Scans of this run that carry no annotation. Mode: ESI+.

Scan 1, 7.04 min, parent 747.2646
{"mzs": [125.001,184.074,605.540],
 "intensities": [5,100,4]}

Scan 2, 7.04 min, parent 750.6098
{"mzs": [184.073,185.079,186.079,313.274,314.278,315.281,359.258,361.273,364.263,387.293,390.278,392.295,551.504,552.507,553.510,570.518,571.518,609.521,733.593,746.595,750.610],
 "intensities": [10,5,5,25,30,14,6,8,2,4,5,3,9,19,43,4,9,5,2,2,100]}

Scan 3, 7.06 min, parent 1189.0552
{"mzs": [289.150,402.239,614.322,713.397,831.040,887.572,937.105,993.648,1014.565,1049.664,1050.193,1087.327,1120.357,1120.694,1123.718,1139.357,1173.260,1177.710,1178.052,1183.033,1183.384,1183.718,1184.060,1189.052],
 "intensities": [6,3,4,6,5,5,9,10,3,3,8,10,38,10,7,4,14,12,3,4,100,26,3,6]}

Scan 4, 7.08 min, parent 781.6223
{"mzs": [264.271,265.270,583.567,587.550,598.555,601.572,722.545,763.624,770.605,779.076,781.617],
 "intensities": [1,1,1,5,14,4,29,9,2,1,100]}

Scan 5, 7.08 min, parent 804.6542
{"mzs": [184.074,746.603,804.654],
 "intensities": [14,100,14]}

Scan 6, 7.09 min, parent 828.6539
{"mzs": [184.074,770.603,828.657],
 "intensities": [13,100,17]}

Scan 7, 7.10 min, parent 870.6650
{"mzs": [184.073,685.609,812.614,870.662],
 "intensities": [11,8,100,18]}

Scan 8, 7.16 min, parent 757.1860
{"mzs": [170.059,250.254,264.270,282.285,287.266,305.284,310.316,576.566,576.619,577.576,587.506,587.540,588.543,594.580,595.564],
 "intensities": [5,5,15,4,7,9,10,63,6,6,4,83,4,100,5]}

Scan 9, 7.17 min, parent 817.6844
{"mzs": [184.073,632.558,638.619,759.631,800.660,817.680],
 "intensities": [30,5,3,100,4,18]}

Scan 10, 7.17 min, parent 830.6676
{"mzs": [184.073,645.572,771.625,772.616,830.677],
 "intensities": [15,6,3,100,49]}

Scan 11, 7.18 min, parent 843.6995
{"mzs": [184.074,785.649,808.661,843.701],
 "intensities": [15,100,6,12]}

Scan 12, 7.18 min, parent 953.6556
{"mzs": [184.073,759.635,953.668],
 "intensities": [14,100,22]}

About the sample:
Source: Mus musculus
Health: control
Method: positive ion mode
Material: Sciatic Nerve
Genotype: db/m control
Project: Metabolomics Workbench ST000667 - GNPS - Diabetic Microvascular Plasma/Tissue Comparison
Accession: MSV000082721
